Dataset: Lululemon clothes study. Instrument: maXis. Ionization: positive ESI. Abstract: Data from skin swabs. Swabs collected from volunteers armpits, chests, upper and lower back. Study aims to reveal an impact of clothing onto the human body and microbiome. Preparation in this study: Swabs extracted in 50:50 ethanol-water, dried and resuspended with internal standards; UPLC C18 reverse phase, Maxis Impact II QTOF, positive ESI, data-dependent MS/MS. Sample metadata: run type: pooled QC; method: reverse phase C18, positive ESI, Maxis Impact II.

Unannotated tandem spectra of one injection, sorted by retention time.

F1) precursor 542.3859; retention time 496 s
15-50%:
369.2596	233.1750	231.1955	175.1326	174.1555	116.1160	115.0747
50-100%:
173.1544	117.0900	115.1102

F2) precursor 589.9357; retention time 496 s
15-50%:
587.5465	553.8782	429.2809	295.1880	233.1700	215.1679	177.1189	175.1156
50-100%:
157.1205	99.0799

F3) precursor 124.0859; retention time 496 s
15-50%:
124.0658
50-100%:
124.0866

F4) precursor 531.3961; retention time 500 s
4-15%:
349.2568	174.1562	115.0744	101.0931
15-50%:
291.2167	233.1732	173.1531
50-100%:
175.1318	117.0904	115.1109

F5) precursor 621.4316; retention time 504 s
15-50%:
553.8648	553.3741	234.1953	233.1756	115.0724
50-100%:
215.1629	175.1314	157.1229	117.0906	99.0805

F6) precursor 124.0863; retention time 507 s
4-15%:
124.0348
15-50%:
123.9616	123.0925
50-100%:
124.0851

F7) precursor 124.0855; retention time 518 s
15-50%:
123.0938
50-100%:
124.0863

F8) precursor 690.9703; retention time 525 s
4-15%:
688.5211	687.9938	669.4471	661.4548	612.4351	206.0977
15-50%:
611.9285	157.1236
50-100%:
690.9697	611.4180

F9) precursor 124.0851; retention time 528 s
4-15%:
124.1345	124.0480	123.0894
50-100%:
124.0869

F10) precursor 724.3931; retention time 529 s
0-4%:
641.1270	251.1804	131.1025
4-15%:
640.2823	561.3624	371.2519
15-50%:
641.9547	641.4455
50-100%:
640.9461	640.4452

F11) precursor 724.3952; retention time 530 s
0-4%:
687.4013	642.4461	639.8317	385.2606	342.7654	231.1551
4-15%:
641.9503
15-50%:
641.4503
50-100%:
640.9464	640.4444

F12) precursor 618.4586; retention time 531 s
4-15%:
291.2146	234.1757	231.1938	101.0956
15-50%:
233.1744	115.0747
50-100%:
175.1324	173.1532	117.0909	115.1113

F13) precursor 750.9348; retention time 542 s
4-15%:
748.5155	680.4656	671.9623	670.9620	669.7443	173.1514
15-50%:
749.0147	670.4713
50-100%:
669.9678	669.4666

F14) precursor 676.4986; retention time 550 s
4-15%:
231.1956	115.0728	101.0982
15-50%:
291.2187	233.1763	118.0922
50-100%:
175.1330	173.1534	117.0908	115.1117

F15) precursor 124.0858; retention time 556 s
15-50%:
123.0930
50-100%:
124.0859

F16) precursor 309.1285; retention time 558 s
4-15%:
307.1840
50-100%:
309.1326

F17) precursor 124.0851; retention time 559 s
4-15%:
124.0415
15-50%:
124.1436	123.9661
50-100%:
124.0862

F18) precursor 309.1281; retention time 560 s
50-100%:
305.8104

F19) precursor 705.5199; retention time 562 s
4-15%:
349.2586	291.2150	176.1369	101.0954
15-50%:
233.1754	231.1960	115.1115
50-100%:
175.1316	173.1530	117.0912

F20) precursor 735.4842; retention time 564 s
15-50%:
369.2639	233.1743	191.0288	175.1339
50-100%:
733.4841	301.7183	291.1682	173.1541	117.0903	115.1103

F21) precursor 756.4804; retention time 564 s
4-15%:
754.5632	732.9965	729.5152	561.3904	173.1536
15-50%:
756.4856	729.0129	728.5153
50-100%:
728.0112	727.5077

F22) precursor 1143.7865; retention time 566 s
15-50%:
858.9028	803.0193	736.4945	728.2917	727.3730	698.5010	582.3969	175.9787
50-100%:
728.0104	727.5089

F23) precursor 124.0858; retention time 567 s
15-50%:
124.0638	123.1074
50-100%:
124.0871	123.0900

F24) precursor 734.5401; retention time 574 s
15-50%:
349.2572	291.2148	231.1949	115.0762	101.0992
50-100%:
233.1751	175.1350	173.1531	117.0899	115.1118

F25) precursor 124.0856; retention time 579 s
4-15%:
124.0690	124.0328	123.9641
15-50%:
123.0964
50-100%:
124.0872

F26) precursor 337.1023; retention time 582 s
4-15%:
335.1805	280.1457	224.0953	218.9174
50-100%:
337.1051

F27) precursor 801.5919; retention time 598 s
15-50%:
388.8079	369.2317	301.2106	243.1776	231.1968	81.0302
50-100%:
226.9559	173.1516	117.0901	115.1118

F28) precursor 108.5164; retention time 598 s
15-50%:
101.9103
50-100%:
106.0180	102.0337	98.0116	96.0054	89.9618	89.0087

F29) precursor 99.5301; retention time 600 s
15-50%:
97.0274	92.9467	91.0082	89.0224	88.0032	83.0131	82.0218	79.0222	79.0173
50-100%:
88.0224
